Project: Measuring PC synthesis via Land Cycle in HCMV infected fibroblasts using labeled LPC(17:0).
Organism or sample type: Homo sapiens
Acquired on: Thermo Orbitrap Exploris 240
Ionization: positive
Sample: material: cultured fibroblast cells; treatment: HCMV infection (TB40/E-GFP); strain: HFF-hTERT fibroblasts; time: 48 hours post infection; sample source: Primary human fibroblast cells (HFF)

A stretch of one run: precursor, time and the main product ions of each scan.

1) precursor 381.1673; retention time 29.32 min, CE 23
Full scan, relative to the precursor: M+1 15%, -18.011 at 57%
[93.1184:5]
[228.9601:15]
[298.8331:5]
[381.1671:100]

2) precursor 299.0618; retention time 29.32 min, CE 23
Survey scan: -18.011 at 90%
[71.9648:69]
[88.0813:69]
[225.1277:100]

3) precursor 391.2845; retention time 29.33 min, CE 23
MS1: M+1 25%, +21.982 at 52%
[121.9215:77]
[130.0856:78]
[189.1906:88]
[228.9691:95]
[278.1650:100]
[366.1198:87]

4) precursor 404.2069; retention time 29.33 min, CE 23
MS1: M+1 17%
[88.9780:74]
[202.0889:100]
[228.9617:78]
[284.0482:65]
[325.8589:77]
[328.7399:63]
[344.3903:74]

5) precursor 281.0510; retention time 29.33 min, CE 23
[51.1777:59]
[51.3926:60]
[53.9097:62]
[59.2637:66]
[62.6703:63]
[94.2141:70]
[95.0443:62]
[281.0522:100]

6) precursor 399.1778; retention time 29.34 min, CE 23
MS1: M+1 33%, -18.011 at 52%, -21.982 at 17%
[104.0897:2]
[228.9621:5]
[274.8134:2]
[366.0060:2]
[399.1777:100]

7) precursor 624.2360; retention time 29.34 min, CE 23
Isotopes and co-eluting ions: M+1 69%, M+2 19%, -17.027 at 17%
[88.9782:59]
[97.9226:47]
[117.9645:67]
[202.0660:85]
[228.9647:100]
[313.0143:51]

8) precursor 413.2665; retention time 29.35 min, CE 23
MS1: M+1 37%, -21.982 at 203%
[62.2032:15]
[80.4318:15]
[86.6078:11]
[108.6150:15]
[129.2516:13]
[131.5703:18]
[142.0576:15]
[198.0071:16]
[358.4986:14]
[413.2653:100]

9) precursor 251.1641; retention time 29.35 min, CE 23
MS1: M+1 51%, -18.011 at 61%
[84.0614:16]
[135.0804:33]
[175.2038:13]
[181.8083:13]
[251.1640:100]

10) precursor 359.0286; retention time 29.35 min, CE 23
[52.0536:87]
[57.9166:97]
[88.0488:100]
[110.0229:94]
[152.8259:77]

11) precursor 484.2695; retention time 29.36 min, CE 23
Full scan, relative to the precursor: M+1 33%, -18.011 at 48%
[94.1283:45]
[103.8546:36]
[114.8854:45]
[202.0891:79]
[228.9636:67]
[306.7891:38]
[319.7177:44]
[473.0713:44]
[484.2764:100]

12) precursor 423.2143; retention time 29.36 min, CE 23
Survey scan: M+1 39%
[51.4574:6]
[64.3327:6]
[71.4312:6]
[107.7465:6]
[153.3308:6]
[228.9571:6]
[228.9691:10]
[423.2138:100]

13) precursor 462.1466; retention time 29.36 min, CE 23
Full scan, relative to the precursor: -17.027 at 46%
[71.9703:77]
[186.1886:93]
[222.1496:87]
[253.8477:100]
[315.7306:97]

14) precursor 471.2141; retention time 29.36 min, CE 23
[51.6049:31]
[65.5360:32]
[67.4153:28]
[71.3410:31]
[72.4603:29]
[78.8666:29]
[97.7889:29]
[107.7281:30]
[119.7787:34]
[132.4357:29]
[142.2586:28]
[167.5191:27]
[200.4050:30]
[292.5421:30]
[330.7471:29]
[422.4668:31]
[471.2145:100]

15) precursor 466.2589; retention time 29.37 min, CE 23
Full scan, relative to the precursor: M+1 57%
[119.9435:33]
[128.1048:30]
[226.8590:26]
[228.9719:100]
[454.1416:28]

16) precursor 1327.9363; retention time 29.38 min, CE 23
[202.0888:100]
[481.8525:54]
[532.0624:50]
[613.0513:53]

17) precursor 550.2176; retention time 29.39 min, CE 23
[84.9698:46]
[168.1976:56]
[184.1639:44]
[197.9974:48]
[202.0659:100]
[228.9673:85]
[299.9815:46]
[358.3757:51]
[367.0180:49]

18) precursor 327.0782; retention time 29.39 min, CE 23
[85.8785:28]
[156.8189:30]
[228.9645:39]
[327.0782:100]

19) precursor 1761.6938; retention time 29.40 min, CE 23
[160.0824:57]
[202.0891:100]
[242.9090:56]
[535.5706:60]
[667.3335:57]
[1043.7421:67]
[1422.8583:73]

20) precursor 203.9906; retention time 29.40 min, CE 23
[88.9781:21]
[164.2141:21]
[203.9902:100]

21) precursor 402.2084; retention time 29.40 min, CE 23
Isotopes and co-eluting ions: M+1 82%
[71.8853:98]
[76.9672:87]
[113.8620:90]
[160.8849:89]
[357.4149:100]

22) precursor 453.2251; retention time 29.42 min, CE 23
[114.8556:28]
[153.0724:39]
[205.8492:27]
[217.9171:26]
[228.9661:40]
[264.1878:28]
[273.9632:30]
[453.2239:100]

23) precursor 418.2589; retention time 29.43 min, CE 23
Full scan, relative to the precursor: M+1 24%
[78.9596:48]
[117.0668:49]
[148.1891:52]
[228.9635:100]
[279.9709:43]

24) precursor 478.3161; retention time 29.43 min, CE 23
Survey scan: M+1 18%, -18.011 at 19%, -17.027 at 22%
[65.0591:76]
[117.1033:83]
[195.1112:87]
[228.9722:100]

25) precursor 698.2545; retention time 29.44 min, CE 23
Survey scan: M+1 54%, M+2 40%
[80.9479:92]
[101.9348:84]
[384.7633:86]
[395.8716:79]
[605.4947:100]

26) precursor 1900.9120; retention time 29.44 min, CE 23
[359.9373:86]
[385.2871:90]
[517.8184:99]
[803.0178:100]
[835.1237:99]
[1003.3329:93]
[1223.9514:98]

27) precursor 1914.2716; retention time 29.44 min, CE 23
[180.2482:86]
[188.2634:91]
[206.3746:72]
[228.7824:81]
[304.8557:86]
[351.0146:78]
[600.2913:100]
[924.0834:83]
[1009.3306:84]

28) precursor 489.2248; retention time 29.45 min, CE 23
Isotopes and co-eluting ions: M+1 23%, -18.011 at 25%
[58.9999:5]
[63.9949:5]
[84.0811:5]
[95.0925:5]
[120.0397:7]
[170.8449:5]
[489.2247:100]

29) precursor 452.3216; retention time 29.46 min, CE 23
[88.9782:100]
[91.9926:68]
[95.1223:68]
[138.8524:69]
[166.8419:68]
[167.7993:70]
[219.1643:71]
[228.9667:90]
[305.0027:66]
[328.1093:69]

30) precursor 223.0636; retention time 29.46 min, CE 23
[103.0154:20]
[190.9460:20]
[223.0633:100]

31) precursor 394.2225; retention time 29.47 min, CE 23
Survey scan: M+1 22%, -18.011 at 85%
[85.0810:47]
[88.9783:63]
[202.0890:92]
[228.9653:100]
[266.1139:49]

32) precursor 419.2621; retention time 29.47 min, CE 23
[82.1447:90]
[82.4666:89]
[87.7662:100]
[95.5967:81]
[103.0654:96]
[129.5159:98]
[163.4676:98]
[205.8293:95]

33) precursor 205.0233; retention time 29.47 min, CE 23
[88.9782:27]
[142.0248:13]
[205.0231:100]

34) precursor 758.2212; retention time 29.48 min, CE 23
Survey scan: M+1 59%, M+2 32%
[149.0447:9]
[167.0554:8]
[175.0157:6]
[202.0657:9]
[221.0851:16]
[225.0431:10]
[228.9628:8]
[239.0950:14]
[281.0501:25]
[295.1035:8]
[299.0613:100]
[341.0184:8]
[345.2038:6]
[355.0701:38]
[359.0275:37]
[415.0356:41]
[429.0884:57]
[473.4063:5]
[503.1074:51]
[758.2264:8]

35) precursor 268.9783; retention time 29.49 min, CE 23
[50.5028:21]
[53.4446:18]
[60.3372:21]
[141.4791:19]
[202.0779:100]

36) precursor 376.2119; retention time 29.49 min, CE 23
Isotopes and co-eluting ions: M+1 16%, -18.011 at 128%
[52.9000:15]
[111.1101:15]
[202.0674:18]
[202.0775:100]
[203.0813:21]
[228.9651:30]
[252.7144:16]
[325.9464:17]

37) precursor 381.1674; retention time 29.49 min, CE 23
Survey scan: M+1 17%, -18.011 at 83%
[74.0899:5]
[112.0667:6]
[145.1246:5]
[202.0775:31]
[203.0817:8]
[228.9645:11]
[285.1283:6]
[315.3442:6]
[381.1671:100]

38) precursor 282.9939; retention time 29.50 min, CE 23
[97.9931:18]
[179.0816:14]
[202.0773:100]
[228.9607:31]
[228.9731:20]

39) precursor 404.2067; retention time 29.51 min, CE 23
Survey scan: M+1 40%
[53.9025:14]
[56.9132:12]
[166.2082:14]
[189.1880:11]
[202.0779:61]
[205.1718:12]
[223.0658:14]
[228.9657:100]
[295.0402:12]
[305.1155:13]
[321.1183:13]
[349.2719:11]

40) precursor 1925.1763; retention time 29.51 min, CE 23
[158.5047:16]
[159.8225:17]
[177.7583:17]
[181.2857:19]
[202.0776:100]
[225.7306:17]
[278.0189:15]
[289.8661:17]
[344.2631:19]
[457.5158:22]
[480.2940:18]
[697.8645:22]
[888.8038:19]
[1121.7532:16]
[1166.3251:18]
[1259.4919:20]
[1350.2767:21]
[1500.2260:21]
[1621.6307:19]
